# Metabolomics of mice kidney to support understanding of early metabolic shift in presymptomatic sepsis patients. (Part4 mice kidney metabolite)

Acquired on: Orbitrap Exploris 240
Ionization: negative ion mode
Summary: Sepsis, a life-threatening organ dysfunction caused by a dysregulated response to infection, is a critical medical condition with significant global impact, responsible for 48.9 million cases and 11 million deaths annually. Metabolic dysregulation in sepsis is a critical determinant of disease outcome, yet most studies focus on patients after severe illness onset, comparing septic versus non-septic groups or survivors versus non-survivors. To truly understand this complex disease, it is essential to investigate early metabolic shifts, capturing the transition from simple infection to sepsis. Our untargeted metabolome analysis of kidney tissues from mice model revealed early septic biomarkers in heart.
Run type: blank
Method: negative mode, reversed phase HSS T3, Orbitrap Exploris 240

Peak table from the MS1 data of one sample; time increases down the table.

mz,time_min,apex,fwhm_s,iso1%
130.984,10.23,3.8e4,18,-
204.018,10.23,3.8e4,18,-
644.850,10.23,3.8e4,23,-
172.894,10.23,3.3e4,7,-
483.791,10.23,2.9e4,7,-
231.871,10.23,2.8e4,12,-
747.691,10.24,4.2e4,28,-
372.901,10.24,3.8e4,5,-
278.889,10.24,3.4e4,5,-
748.724,10.24,2.7e4,9,-
486.786,10.25,4.8e4,104,-
292.883,10.25,4.3e4,59,-
197.808,10.25,4.0e4,33,-
468.816,10.25,4.0e4,16,-
556.720,10.25,3.1e4,7,-
115.957,10.25,2.9e4,6,-
398.886,10.26,3.9e4,47,-
210.867,10.26,3.1e4,26,-
527.808,10.27,8.4e4,5,-
225.798,10.27,8.2e4,4,-
660.710,10.27,8.0e4,5,-
561.865,10.27,7.8e4,3,-
500.784,10.27,7.2e4,5,-
197.924,10.27,6.6e4,30,-
229.862,10.27,6.1e4,11,-
212.921,10.27,5.3e4,15,-
215.934,10.27,5.1e4,23,-
124.891,10.27,5.0e4,30,-
297.864,10.27,5.0e4,11,-
199.851,10.27,4.9e4,55,-
146.884,10.27,4.5e4,22,-
114.949,10.27,4.5e4,28,-
176.949,10.27,4.4e4,49,-
413.195,10.27,4.2e4,32,-
262.858,10.27,4.0e4,23,-
418.846,10.27,3.8e4,27,-
336.879,10.27,3.4e4,5,-
178.961,10.27,3.4e4,13,-
195.811,10.27,3.2e4,11,-
319.889,10.27,2.9e4,6,-
175.962,10.28,7.2e4,7,-
197.902,10.28,5.4e4,9,-
463.890,10.28,4.3e4,16,-
99.962,10.28,3.9e4,25,-
611.718,10.28,3.6e4,9,-
256.921,10.28,3.1e4,9,-
251.938,10.28,2.8e4,5,-
223.901,10.29,1.2e5,28,-
147.935,10.29,4.0e4,15,-
236.880,10.29,3.1e4,8,-
155.897,10.29,2.7e4,5,-
665.777,10.29,2.7e4,5,-
388.889,10.29,2.6e4,9,-
464.880,10.29,2.5e4,9,-
289.895,10.30,4.2e4,32,-
251.915,10.30,3.6e4,5,-
498.850,10.30,2.8e4,15,-
624.707,10.30,2.8e4,10,-
793.691,10.31,4.0e4,14,-
297.925,10.31,3.8e4,40,-
414.851,10.31,3.3e4,22,-
525.772,10.31,3.1e4,7,-
744.785,10.31,3.1e4,10,-
251.852,10.31,3.1e4,13,-
464.163,10.31,3.1e4,13,-
191.937,10.31,2.8e4,3,-
519.778,10.33,3.4e4,18,-
451.808,10.33,2.9e4,16,-
349.903,10.33,2.9e4,33,-
517.779,10.33,2.5e4,8,-
293.179,10.34,3.9e4,16,-
160.893,10.34,3.5e4,9,-
172.909,10.34,3.3e4,32,-
321.872,10.34,3.3e4,11,-
147.942,10.35,2.7e4,8,-
223.900,10.36,7.8e4,4,-
754.740,10.36,4.1e4,5,-
426.104,10.36,2.5e4,5,-
462.878,10.37,8.3e4,99,-
191.946,10.37,4.1e4,40,-
306.908,10.37,3.7e4,6,-
678.795,10.37,3.6e4,13,-
327.831,10.37,3.2e4,13,-
274.960,10.37,2.6e4,11,-
393.172,10.37,2.5e4,9,-
101.981,10.38,3.2e4,7,-
579.812,10.38,3.1e4,16,-
343.893,10.38,3.1e4,20,-
390.873,10.39,4.6e4,63,-
507.876,10.39,4.3e4,102,-
339.807,10.39,3.7e4,11,-
102.957,10.39,3.4e4,11,-
202.929,10.39,3.2e4,8,-
520.910,10.39,2.8e4,5,-
155.897,10.39,2.5e4,5,-
474.781,10.40,3.0e4,11,-
369.877,10.40,2.9e4,13,-
460.857,10.40,2.8e4,13,-
117.000,10.40,2.5e4,4,-
312.836,10.43,1.0e5,4,-
260.902,10.43,4.3e4,26,-
201.859,10.43,3.3e4,11,-
171.932,10.43,2.5e4,12,-
261.881,10.43,2.5e4,5,-
454.134,10.44,3.6e4,7,-
500.784,10.44,3.5e4,10,-
187.098,10.45,2.9e4,7,-
325.907,10.46,3.7e4,67,-
330.899,10.46,3.4e4,36,-
188.888,10.46,3.0e4,8,-
790.693,10.47,3.2e4,8,-
218.868,10.47,3.2e4,18,-
437.814,10.47,2.9e4,7,-
611.717,10.47,2.8e4,9,-
306.908,10.47,2.6e4,3,-
561.865,10.48,3.1e4,13,-
199.894,10.48,2.7e4,5,-
251.915,10.48,2.7e4,7,-
493.819,10.49,3.7e4,4,-
597.790,10.49,3.5e4,11,-
657.717,10.49,3.2e4,22,-
102.942,10.49,3.0e4,6,-
104.929,10.50,4.8e4,49,-
159.887,10.51,3.6e4,19,-
606.788,10.51,3.4e4,4,-
232.840,10.51,2.8e4,11,-
342.825,10.51,2.5e4,11,-
209.919,10.52,4.3e4,7,-
328.891,10.52,3.8e4,39,-
355.849,10.52,3.5e4,5,-
374.132,10.52,3.2e4,8,-
203.074,10.52,2.9e4,7,-
297.864,10.52,2.5e4,5,-
288.936,10.54,3.7e4,19,-
679.704,10.54,3.5e4,14,-
367.877,10.54,3.1e4,8,-
654.720,10.54,3.0e4,8,-
178.949,10.54,2.8e4,4,-
121.923,10.55,4.7e4,130,-
308.864,10.55,4.2e4,12,-
208.922,10.55,2.9e4,6,-
672.780,10.56,4.3e4,58,-
372.901,10.56,4.2e4,33,-
187.873,10.56,3.1e4,12,-
469.284,10.57,1.2e5,5,21
327.831,10.57,3.7e4,16,-
227.796,10.57,3.7e4,11,-
115.957,10.57,2.9e4,15,-
170.833,10.57,2.5e4,5,-
218.952,10.58,3.1e4,15,-
463.890,10.59,3.5e4,5,-
189.940,10.59,3.4e4,5,-
384.874,10.59,2.6e4,16,-
223.902,10.60,1.0e5,13,-
197.808,10.60,4.3e4,11,-
754.739,10.60,3.9e4,10,-
162.934,10.60,3.1e4,18,-
339.807,10.60,3.1e4,10,-
102.957,10.60,3.0e4,7,-
204.018,10.61,3.6e4,16,-
270.971,10.61,3.5e4,22,-
619.767,10.61,3.5e4,22,-
474.781,10.61,2.8e4,5,-
321.872,10.61,2.7e4,9,-
319.890,10.62,3.1e4,10,-
556.720,10.62,3.0e4,8,-
454.134,10.62,2.6e4,14,-
520.910,10.62,2.6e4,4,-
187.889,10.62,2.6e4,5,-
181.907,10.62,2.6e4,5,-
464.880,10.63,3.7e4,16,-
579.812,10.63,3.5e4,20,-
539.824,10.63,3.4e4,7,-
426.103,10.63,2.9e4,5,-
517.779,10.63,2.7e4,7,-
251.914,10.63,2.6e4,5,-
747.692,10.64,4.3e4,18,-
524.775,10.64,4.0e4,16,-
414.851,10.64,3.0e4,7,-
483.792,10.64,3.0e4,6,-
251.852,10.64,2.7e4,6,-
202.929,10.64,2.7e4,11,-
178.904,10.64,2.7e4,4,-
616.768,10.64,2.5e4,10,-
246.908,10.64,2.5e4,6,-
617.767,10.66,3.7e4,16,-
464.803,10.66,3.5e4,59,-
128.871,10.66,3.5e4,9,-
519.778,10.66,3.3e4,22,-
206.966,10.66,2.8e4,6,-
102.942,10.67,4.3e4,9,-
224.909,10.67,3.5e4,15,-
197.808,10.67,3.4e4,9,-
538.801,10.67,3.1e4,12,-
276.896,10.67,3.1e4,11,-
178.949,10.67,3.0e4,9,-
582.881,10.68,5.3e4,171,-
304.914,10.68,5.1e4,5,-
176.949,10.68,3.6e4,5,-
324.835,10.68,3.6e4,17,-
274.960,10.68,3.1e4,5,-
141.936,10.68,2.8e4,18,-
343.893,10.68,2.6e4,7,-
206.855,10.69,3.8e4,38,-
516.823,10.69,3.0e4,5,-
513.310,10.70,7.4e4,5,-
349.867,10.70,4.3e4,26,-
266.919,10.70,3.2e4,5,-
232.840,10.70,3.0e4,9,-
84.991,10.70,2.7e4,16,-
187.904,10.70,2.5e4,7,-
102.957,10.71,3.4e4,14,-
187.098,10.71,3.2e4,18,-
262.858,10.71,3.1e4,14,-
644.850,10.71,3.1e4,13,-
455.786,10.71,2.9e4,14,-
290.890,10.72,3.8e4,9,-
557.813,10.73,3.6e4,6,-
678.796,10.73,2.7e4,5,-
500.784,10.73,2.6e4,6,-
690.751,10.74,3.6e4,9,-
520.910,10.75,3.5e4,12,-
147.939,10.75,3.4e4,15,-
89.941,10.75,3.2e4,69,-
754.739,10.75,3.0e4,6,-
130.940,10.75,2.9e4,28,-
297.864,10.77,4.1e4,11,-
229.862,10.77,3.9e4,3,-
159.947,10.77,2.9e4,6,-
285.853,10.78,4.6e4,248,-
99.962,10.78,4.0e4,19,-
115.957,10.78,3.4e4,6,-
318.872,10.78,3.0e4,11,-
186.114,10.78,2.9e4,7,-
321.211,10.79,6.5e4,5,-
557.871,10.79,4.3e4,30,-
518.831,10.79,3.6e4,14,-
494.816,10.79,3.6e4,7,-
541.824,10.79,3.5e4,12,-
525.771,10.79,2.4e4,7,-
474.781,10.80,3.3e4,13,-
327.906,10.80,2.7e4,7,-
556.719,10.80,2.4e4,4,-
274.960,10.81,3.1e4,6,-
468.816,10.81,3.1e4,4,-
464.164,10.81,3.0e4,17,-
790.696,10.81,2.6e4,3,-
178.904,10.81,2.5e4,4,-
557.337,10.82,6.4e4,5,-
175.961,10.82,5.1e4,9,-
673.742,10.82,4.8e4,40,-
309.857,10.82,4.2e4,142,-
527.808,10.82,3.8e4,20,-
160.893,10.82,3.8e4,44,-
270.971,10.82,3.7e4,8,-
339.807,10.82,3.0e4,7,-
130.984,10.82,2.9e4,13,-
611.717,10.82,2.9e4,8,-
172.909,10.82,2.6e4,5,-
149.004,10.83,3.1e4,6,-
202.929,10.83,3.0e4,10,-
203.074,10.83,2.6e4,4,-
433.872,10.83,2.6e4,7,-
654.806,10.84,4.7e4,230,-
257.919,10.84,3.9e4,35,-
173.876,10.84,3.2e4,20,-
417.849,10.84,3.1e4,19,-
565.837,10.84,2.6e4,6,-
223.901,10.85,1.1e5,11,-
550.799,10.85,3.6e4,12,-
384.874,10.85,3.3e4,6,-
350.858,10.85,3.3e4,10,-
176.949,10.85,3.2e4,20,-
136.906,10.85,3.1e4,55,-
669.749,10.86,3.3e4,17,-
327.831,10.86,2.9e4,4,-
418.846,10.86,2.7e4,15,-
151.884,10.88,4.0e4,55,-
316.801,10.89,4.1e4,8,-
147.942,10.89,3.0e4,24,-
215.934,10.90,4.3e4,54,-
322.889,10.90,3.9e4,9,-
305.870,10.90,3.8e4,8,-
203.844,10.90,3.4e4,10,-
203.074,10.91,3.0e4,7,-
188.888,10.91,2.6e4,7,-
181.907,10.91,2.6e4,5,-
557.870,10.92,4.4e4,17,-
191.946,10.92,4.1e4,5,-
135.895,10.92,3.2e4,24,-
344.864,10.92,3.1e4,7,-
236.879,10.92,3.1e4,17,-
261.881,10.92,2.9e4,18,-
251.852,10.92,2.8e4,13,-
602.765,10.92,2.6e4,7,-
195.811,10.92,2.5e4,8,-
120.908,10.93,4.6e4,51,-
115.957,10.93,4.0e4,13,-
597.790,10.93,3.8e4,29,-
114.949,10.93,3.5e4,24,-
158.901,10.93,3.0e4,9,-
561.865,10.94,3.8e4,9,-
227.796,10.94,3.5e4,7,-
297.864,10.94,3.4e4,7,-
414.851,10.94,3.4e4,41,-
147.935,10.94,3.2e4,25,-
335.881,10.94,2.8e4,5,-
500.784,10.94,2.5e4,13,-
793.690,10.95,4.7e4,28,-
251.938,10.95,4.1e4,11,-
302.874,10.95,3.9e4,55,-
657.717,10.95,3.4e4,17,-
374.132,10.95,3.3e4,6,-
309.174,10.95,3.0e4,5,-
147.939,10.95,3.0e4,6,-
355.850,10.95,2.6e4,7,-
246.908,10.95,2.4e4,5,-
175.961,10.96,6.1e4,22,-
256.867,10.96,3.6e4,41,-
128.871,10.96,3.5e4,10,-
594.838,10.96,3.3e4,34,-
210.916,10.96,3.1e4,7,-
239.870,10.96,3.1e4,5,-
518.831,10.96,3.1e4,11,-
860.676,10.96,2.7e4,7,-
526.810,10.97,3.8e4,11,-
278.890,10.97,3.5e4,65,-
233.890,10.97,3.3e4,13,-
159.887,10.97,3.2e4,12,-
166.994,10.97,2.8e4,7,-
304.915,10.99,5.9e4,13,-
270.971,10.99,4.0e4,42,-
218.952,11.00,4.5e4,25,-
101.981,11.00,3.2e4,32,-
320.833,11.00,3.0e4,8,-
324.908,11.00,2.6e4,4,-
159.947,11.00,2.4e4,11,-
276.896,11.01,3.0e4,11,-
251.915,11.01,2.6e4,9,-
157.863,11.02,3.3e4,39,-
214.926,11.02,2.8e4,7,-
321.872,11.02,2.6e4,3,-
367.877,11.03,3.0e4,11,-
271.228,11.04,4.4e4,5,-
173.876,11.04,3.4e4,7,-
218.868,11.04,3.0e4,15,-
100.953,11.04,2.9e4,5,-
188.888,11.04,2.8e4,7,-
611.717,11.04,2.7e4,18,-
191.932,11.05,4.5e4,14,-
339.807,11.05,3.7e4,7,-
644.850,11.05,3.4e4,13,-
84.991,11.05,3.0e4,8,-
591.762,11.05,2.8e4,5,-
248.922,11.05,2.7e4,5,-
206.855,11.05,2.6e4,6,-
239.067,11.05,2.5e4,7,-
223.951,11.06,4.3e4,82,-
257.920,11.06,4.0e4,105,-
102.957,11.06,3.0e4,9,-
294.880,11.07,4.0e4,97,-
202.929,11.07,3.8e4,11,-
616.787,11.07,3.2e4,5,-
418.845,11.07,3.1e4,8,-
349.867,11.08,4.5e4,20,-
297.925,11.08,3.3e4,31,-
178.904,11.08,2.9e4,14,-
256.921,11.08,2.7e4,6,-
482.811,11.08,2.6e4,13,-
184.890,11.08,2.6e4,6,-
289.895,11.10,4.3e4,34,-
75.009,11.10,3.3e4,14,-
403.849,11.10,2.5e4,4,-
102.934,11.11,9.3e4,140,-
222.841,11.11,6.0e4,32,-
229.862,11.11,5.7e4,20,-
131.935,11.11,5.6e4,22,-
227.796,11.11,5.4e4,7,-
89.941,11.11,3.5e4,22,-
211.925,11.11,2.5e4,7,-
223.901,11.12,9.9e4,18,-
209.919,11.12,4.3e4,3,-
451.808,11.12,4.1e4,53,-
417.849,11.12,3.7e4,9,-
224.908,11.12,3.7e4,17,-
115.903,11.12,3.3e4,11,-
187.098,11.12,3.3e4,14,-
147.942,11.12,3.2e4,16,-
561.865,11.12,3.2e4,6,-
115.957,11.12,3.2e4,12,-
131.944,11.12,2.9e4,3,-
261.881,11.12,2.6e4,5,-
116.921,11.12,2.5e4,5,-
305.870,11.13,3.3e4,35,-
266.896,11.13,3.2e4,43,-
246.908,11.13,3.1e4,7,-
130.984,11.13,2.9e4,10,-
539.826,11.13,2.8e4,6,-
231.871,11.14,4.3e4,76,-
146.884,11.14,4.0e4,71,-
